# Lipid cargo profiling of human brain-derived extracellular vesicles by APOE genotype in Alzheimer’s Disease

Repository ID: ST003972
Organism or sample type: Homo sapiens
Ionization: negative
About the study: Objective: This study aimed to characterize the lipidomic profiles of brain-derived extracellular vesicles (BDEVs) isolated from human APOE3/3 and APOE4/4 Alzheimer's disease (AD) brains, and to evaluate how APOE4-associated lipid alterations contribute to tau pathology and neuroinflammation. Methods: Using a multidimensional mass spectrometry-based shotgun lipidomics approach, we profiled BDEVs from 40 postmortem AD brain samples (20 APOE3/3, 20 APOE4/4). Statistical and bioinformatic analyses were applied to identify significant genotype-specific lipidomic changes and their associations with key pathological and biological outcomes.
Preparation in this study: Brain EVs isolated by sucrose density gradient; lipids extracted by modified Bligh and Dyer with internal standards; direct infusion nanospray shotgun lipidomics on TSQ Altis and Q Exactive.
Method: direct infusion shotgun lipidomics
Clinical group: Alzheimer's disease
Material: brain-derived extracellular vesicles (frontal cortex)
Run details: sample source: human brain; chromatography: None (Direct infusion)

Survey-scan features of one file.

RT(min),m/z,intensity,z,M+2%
2.53,660.554,4.7e4,-,-
2.53,834.951,4.6e4,-,-
2.53,861.663,4.4e4,-,-
2.53,736.952,3.2e4,-,-
2.54,723.518,5.7e4,-,-
2.55,865.656,5.8e4,-,-
2.55,827.520,3.9e4,-,-
2.56,753.505,3.9e4,-,-
2.56,835.628,3.7e4,-,-
2.56,728.012,8.7e4,-,-
2.56,797.566,8.5e4,-,-
2.56,889.673,3.7e4,-,-
2.58,765.553,7.7e4,-,-
2.58,780.952,6.0e4,-,-
2.58,736.488,5.0e4,-,-
2.58,660.955,4.8e4,-,-
2.58,772.536,4.4e4,-,-
2.58,591.952,3.9e4,-,-
2.58,993.426,3.9e4,-,-
2.58,638.954,3.9e4,-,-
2.58,659.521,3.8e4,-,-
2.60,847.555,9.7e4,-,-
2.60,845.649,9.5e4,-,-
2.60,728.562,9.5e4,-,-
2.60,785.554,9.4e4,-,-
2.60,949.531,9.3e4,-,-
2.60,745.560,8.9e4,-,-
2.60,898.509,8.8e4,-,-
2.60,800.503,8.4e4,-,-
2.60,619.416,8.3e4,-,-
2.60,657.580,8.2e4,-,-
2.60,742.498,7.7e4,-,-
2.60,694.475,7.6e4,-,-
2.60,905.659,7.5e4,-,-
2.60,677.492,7.1e4,-,-
2.60,911.566,6.9e4,-,-
2.60,856.931,6.7e4,-,-
2.60,684.946,6.6e4,-,-
2.60,599.321,6.4e4,-,-
2.60,754.517,6.3e4,-,-
2.60,762.507,6.2e4,-,-
2.60,844.540,5.9e4,-,-
2.60,830.520,5.9e4,-,-
2.60,746.513,5.7e4,-,-
2.60,750.938,5.7e4,-,-
2.60,892.534,5.6e4,-,-
2.60,823.628,5.5e4,-,-
2.60,710.472,5.4e4,-,-
2.60,556.318,5.3e4,-,-
2.60,709.442,5.2e4,-,-
2.60,652.480,5.0e4,-,-
2.60,824.940,4.7e4,-,-
2.61,924.930,4.1e4,-,-
2.61,770.937,4.1e4,-,-
2.61,802.960,3.8e4,-,-
2.61,715.571,3.5e4,-,-
2.61,754.554,3.4e4,-,-
2.61,796.600,3.2e4,-,-
2.63,734.943,3.5e4,-,-
2.65,986.938,3.4e4,-,-
2.65,976.872,2.8e4,-,-
2.65,586.961,2.7e4,-,-
2.67,627.532,4.1e4,-,-
2.69,850.931,4.5e4,-,-
2.70,604.516,8.4e4,-,-
2.70,821.858,8.0e4,-,-
2.70,772.551,6.9e4,-,-
2.70,700.484,5.5e4,-,-
2.70,779.581,5.5e4,-,-
2.70,778.539,5.0e4,-,-
2.70,893.433,5.0e4,-,-
2.70,800.934,4.7e4,-,-
2.70,902.548,4.6e4,-,-
2.70,872.675,4.5e4,-,-
2.70,631.509,4.4e4,-,-
2.70,876.878,4.3e4,-,-
2.70,596.357,4.0e4,-,-
2.70,760.551,4.0e4,-,-
2.70,877.674,3.9e4,-,-
2.70,668.576,3.9e4,-,-
2.70,809.434,3.8e4,-,-
2.70,710.447,5.3e4,-,-
2.71,811.899,2.5e4,-,-
2.73,866.520,3.3e4,-,-
2.73,682.574,2.8e4,-,-
2.73,724.948,2.8e4,-,-
2.74,676.444,4.4e4,-,-
2.74,560.591,3.6e4,-,-
2.74,779.521,3.5e4,-,-
2.74,551.956,3.2e4,-,-
2.77,750.937,4.2e4,-,-
2.77,993.426,3.5e4,-,-
2.77,855.506,3.1e4,-,-
2.77,770.937,2.6e4,-,-
2.77,655.563,2.2e4,-,-
2.78,727.493,3.9e4,-,-
2.78,776.884,2.8e4,-,-
2.78,568.970,2.5e4,-,-
2.79,926.875,5.3e4,-,-
2.79,834.951,2.8e4,-,-
2.82,778.903,4.2e4,-,-
2.82,728.906,3.6e4,-,-
2.83,641.949,4.9e4,-,-
2.83,724.530,9.6e4,-,-
2.83,836.581,9.4e4,-,-
2.83,880.498,9.4e4,-,-
2.83,949.567,9.3e4,-,-
2.83,856.537,9.3e4,-,-
2.83,769.503,9.2e4,-,-
2.83,899.531,9.2e4,-,-
2.83,728.562,9.1e4,-,-
2.83,762.567,9.1e4,-,-
2.83,848.638,8.9e4,-,-
2.83,850.524,8.9e4,-,-
2.83,735.522,8.8e4,-,-
2.83,910.940,8.7e4,-,-
2.83,599.321,8.7e4,-,-
2.83,778.518,8.5e4,-,-
2.83,619.417,8.5e4,2,-
2.83,723.498,8.4e4,-,-
2.83,710.472,8.3e4,2,-
2.83,772.551,8.1e4,-,-
2.83,795.598,8.0e4,-,-
2.83,850.647,8.0e4,-,-
2.83,870.623,7.9e4,-,-
2.83,881.520,7.9e4,-,-
2.83,826.517,7.3e4,-,-
2.83,804.517,7.1e4,-,-
2.83,807.503,7.1e4,-,-
2.83,936.843,7.0e4,-,-
2.83,866.520,6.9e4,-,-
2.83,653.493,6.8e4,-,-
2.83,874.655,6.7e4,-,-
2.83,914.640,6.5e4,-,-
2.83,844.539,6.3e4,-,-
2.83,570.466,6.2e4,-,-
2.83,736.506,6.1e4,-,-
2.83,830.520,6.1e4,-,-
2.83,753.506,6.0e4,-,-
2.83,603.477,6.0e4,-,-
2.83,631.509,6.0e4,-,-
2.83,710.952,5.9e4,-,-
2.83,893.432,5.9e4,-,-
2.83,596.357,5.9e4,-,-
2.83,802.960,5.8e4,-,-
2.83,584.518,5.7e4,-,-
2.83,817.506,5.7e4,-,-
2.83,846.661,5.6e4,-,-
2.83,788.977,5.6e4,-,-
2.83,872.675,5.5e4,-,-
2.83,859.431,5.2e4,-,-
2.83,709.506,5.1e4,-,-
2.83,844.948,5.1e4,-,-
2.83,800.934,5.1e4,-,-
2.83,902.935,5.0e4,-,-
2.84,585.435,8.2e4,-,-
2.84,643.555,8.1e4,-,-
2.84,821.535,8.1e4,-,-
2.84,819.553,7.9e4,-,-
2.84,959.425,7.1e4,2,-
2.84,582.284,6.7e4,-,-
2.84,904.951,6.5e4,-,-
2.84,926.429,6.5e4,-,-
2.84,648.392,5.8e4,-,-
2.84,670.592,5.4e4,-,-
2.84,700.941,5.4e4,-,-
2.84,909.428,5.1e4,-,-
2.84,599.426,5.1e4,-,-
2.84,976.425,5.0e4,-,-
2.84,902.955,4.2e4,-,-
2.84,592.363,4.2e4,-,-
2.84,700.485,4.1e4,-,-
2.84,668.964,3.7e4,-,-
2.85,959.870,5.6e4,-,-
2.85,984.828,3.1e4,-,-
2.86,627.532,3.6e4,-,-
2.86,804.940,3.6e4,-,-
2.90,660.555,4.5e4,-,-
2.90,604.951,4.4e4,-,-
2.90,650.944,3.3e4,-,-
2.90,661.548,3.2e4,-,-
2.91,593.451,7.8e4,-,-
2.91,882.513,7.7e4,-,-
2.91,778.539,7.4e4,-,-
2.91,737.997,7.4e4,-,-
2.91,911.567,7.0e4,-,-
2.91,798.531,6.8e4,-,-
2.91,754.538,6.6e4,-,-
2.91,806.548,6.6e4,-,-
2.91,779.521,6.5e4,-,-
2.91,694.475,6.4e4,-,-
2.91,790.940,6.3e4,-,-
2.91,850.559,6.0e4,-,-
2.91,781.539,6.0e4,-,-
2.91,918.665,5.9e4,-,-
2.91,779.581,5.9e4,-,-
2.91,752.560,5.8e4,-,-
2.91,835.628,5.8e4,-,-
2.91,823.628,5.6e4,-,-
2.91,709.441,5.5e4,-,-
